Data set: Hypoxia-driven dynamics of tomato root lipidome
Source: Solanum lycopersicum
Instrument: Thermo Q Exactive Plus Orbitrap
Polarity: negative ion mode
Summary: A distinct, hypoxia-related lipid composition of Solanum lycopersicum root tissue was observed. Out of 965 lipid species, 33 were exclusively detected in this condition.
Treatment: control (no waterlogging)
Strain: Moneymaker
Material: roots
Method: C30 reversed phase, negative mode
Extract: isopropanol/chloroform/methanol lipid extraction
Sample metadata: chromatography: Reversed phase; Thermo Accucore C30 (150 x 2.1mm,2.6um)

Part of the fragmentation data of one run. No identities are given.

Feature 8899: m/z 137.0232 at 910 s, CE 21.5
|m/e|int|
|---|---|
|137.023|1000|
|93.033|955|
|108.021|151|
|83.930|110|

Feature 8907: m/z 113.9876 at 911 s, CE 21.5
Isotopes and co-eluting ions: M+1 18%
|m/e|int|
|---|---|
|68.994|1000|
|69.998|870|
|113.988|205|
|97.930|132|
|70.028|41|
|59.049|32|

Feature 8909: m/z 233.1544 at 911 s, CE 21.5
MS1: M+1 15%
|m/e|int|
|---|---|
|233.154|1000|
|83.049|24|
|159.065|24|
|188.942|18|
|201.942|8|
|189.939|8|

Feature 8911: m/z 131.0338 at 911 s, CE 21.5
|m/e|int|
|---|---|
|68.918|1000|
|113.925|453|
|87.044|306|
|99.924|171|
|131.034|129|
|85.064|60|
|84.935|32|
|69.033|30|
|79.977|30|
|67.074|29|

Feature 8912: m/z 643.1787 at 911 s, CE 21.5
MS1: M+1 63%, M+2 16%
|m/e|int|
|---|---|
|158.974|1000|
|115.919|498|
|100.932|179|
|465.157|27|
|443.176|26|
|508.680|25|
|504.611|22|
|347.748|21|

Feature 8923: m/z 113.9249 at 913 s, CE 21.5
|m/e|int|
|---|---|
|113.925|1000|
|68.994|845|
|69.998|772|
|97.930|133|
|70.028|23|
|101.922|20|

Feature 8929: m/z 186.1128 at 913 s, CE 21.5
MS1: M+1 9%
|m/e|int|
|---|---|
|186.113|1000|
|125.096|608|
|158.892|115|
|142.897|68|
|142.094|31|
|142.122|22|
|141.904|22|
|59.012|21|
|72.077|21|
|169.086|20|
|71.101|17|

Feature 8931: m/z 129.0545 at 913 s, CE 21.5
|m/e|int|
|---|---|
|85.028|1000|
|99.924|519|
|101.023|434|
|129.054|307|
|67.090|193|

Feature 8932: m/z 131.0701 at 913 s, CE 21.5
|m/e|int|
|---|---|
|113.925|1000|
|87.044|900|
|131.070|558|
|99.924|501|
|70.946|359|
|85.064|278|
|70.950|159|
|71.889|129|
|59.012|119|
|84.053|85|
|50.004|72|

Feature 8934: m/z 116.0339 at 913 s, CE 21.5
|m/e|int|
|---|---|
|99.924|1000|
|71.048|68|
|100.925|41|

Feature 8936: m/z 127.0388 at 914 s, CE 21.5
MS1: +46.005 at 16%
|m/e|int|
|---|---|
|83.049|1000|
|127.039|446|
|59.020|312|

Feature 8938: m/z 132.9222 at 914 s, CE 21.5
|m/e|int|
|---|---|
|115.919|1000|
|132.922|188|
|100.932|61|
|69.971|50|
|116.919|48|

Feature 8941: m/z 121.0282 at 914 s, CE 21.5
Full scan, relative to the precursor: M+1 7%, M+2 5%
|m/e|int|
|---|---|
|121.028|1000|
|70.486|155|
|94.029|58|
|73.795|23|
|99.862|22|
|70.869|21|
|71.144|19|

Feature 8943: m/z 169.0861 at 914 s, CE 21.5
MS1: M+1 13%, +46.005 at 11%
|m/e|int|
|---|---|
|125.096|1000|
|169.086|464|
|125.060|71|
|71.049|70|
|97.064|55|
|141.091|45|
|67.061|34|
|95.133|30|

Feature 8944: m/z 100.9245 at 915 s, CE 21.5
|m/e|int|
|---|---|
|100.932|1000|
|100.925|390|
|99.924|344|
|101.023|10|

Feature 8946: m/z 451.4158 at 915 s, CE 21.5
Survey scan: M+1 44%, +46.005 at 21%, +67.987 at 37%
|m/e|int|
|---|---|
|451.416|1000|
|50.158|59|
|70.818|34|
|70.814|27|
|433.403|13|
|364.355|13|
|137.772|10|

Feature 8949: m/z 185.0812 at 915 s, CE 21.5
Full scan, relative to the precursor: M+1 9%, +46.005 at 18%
|m/e|int|
|---|---|
|141.091|1000|
|156.894|770|
|185.081|671|
|140.899|560|
|125.096|222|
|123.081|113|
|138.950|67|
|97.064|67|
|50.061|64|
|71.877|58|

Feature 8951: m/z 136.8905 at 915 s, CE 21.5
|m/e|int|
|---|---|
|136.891|1000|
|68.941|786|
|68.945|417|
|93.033|266|
|93.044|65|

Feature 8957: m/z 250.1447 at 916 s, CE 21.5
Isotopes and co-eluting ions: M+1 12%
|m/e|int|
|---|---|
|250.145|1000|
|134.986|57|
|214.150|25|
|204.980|22|
|56.066|22|
|225.101|22|

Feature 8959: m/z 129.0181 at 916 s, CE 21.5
|m/e|int|
|---|---|
|85.028|1000|
|129.018|827|
|116.075|240|

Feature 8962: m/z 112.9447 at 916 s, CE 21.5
|m/e|int|
|---|---|
|68.994|1000|

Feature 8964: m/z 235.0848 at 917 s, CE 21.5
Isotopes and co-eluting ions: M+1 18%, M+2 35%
|m/e|int|
|---|---|
|145.016|1000|
|146.958|851|
|102.932|457|
|90.932|426|
|103.919|385|
|202.939|348|
|106.928|333|

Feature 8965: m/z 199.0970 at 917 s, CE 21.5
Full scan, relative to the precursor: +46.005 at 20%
|m/e|int|
|---|---|
|199.097|1000|
|155.107|999|
|156.894|366|
|137.096|258|
|96.925|216|
|110.941|167|
|100.082|119|
|67.961|119|

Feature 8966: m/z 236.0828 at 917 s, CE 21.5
|m/e|int|
|---|---|
|178.040|1000|
|176.024|917|
|91.930|308|
|174.009|306|
|103.919|254|
|236.084|159|
|204.940|136|
|120.978|117|

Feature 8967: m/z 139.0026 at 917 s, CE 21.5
|m/e|int|
|---|---|
|139.003|1000|
|111.008|393|
|89.948|186|

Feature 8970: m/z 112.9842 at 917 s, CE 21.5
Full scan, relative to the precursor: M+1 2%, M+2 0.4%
|m/e|int|
|---|---|
|68.994|1000|
|112.984|102|

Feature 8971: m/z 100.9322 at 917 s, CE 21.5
|m/e|int|
|---|---|
|100.932|1000|
|100.925|375|
|99.924|345|
|101.023|12|

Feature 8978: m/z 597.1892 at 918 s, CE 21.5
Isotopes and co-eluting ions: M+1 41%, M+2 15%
|m/e|int|
|---|---|
|158.975|1000|
|115.919|515|
|100.932|237|
|70.894|197|
|70.890|176|
|112.985|133|
|517.003|79|
|434.312|79|
|394.797|79|
|368.685|77|
|360.202|74|
|168.850|73|

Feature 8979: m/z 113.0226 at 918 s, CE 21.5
|m/e|int|
|---|---|
|68.994|1000|

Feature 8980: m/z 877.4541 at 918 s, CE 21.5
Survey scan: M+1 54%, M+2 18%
|m/e|int|
|---|---|
|569.216|1000|
|785.443|758|
|579.201|446|
|525.228|267|
|535.213|156|
|541.225|131|
|523.212|94|
|555.201|85|
|219.274|70|
|270.967|70|
|314.783|69|
|269.969|65|
|288.975|62|
|725.582|60|
|124.953|58|
|140.011|58|
|67.971|55|
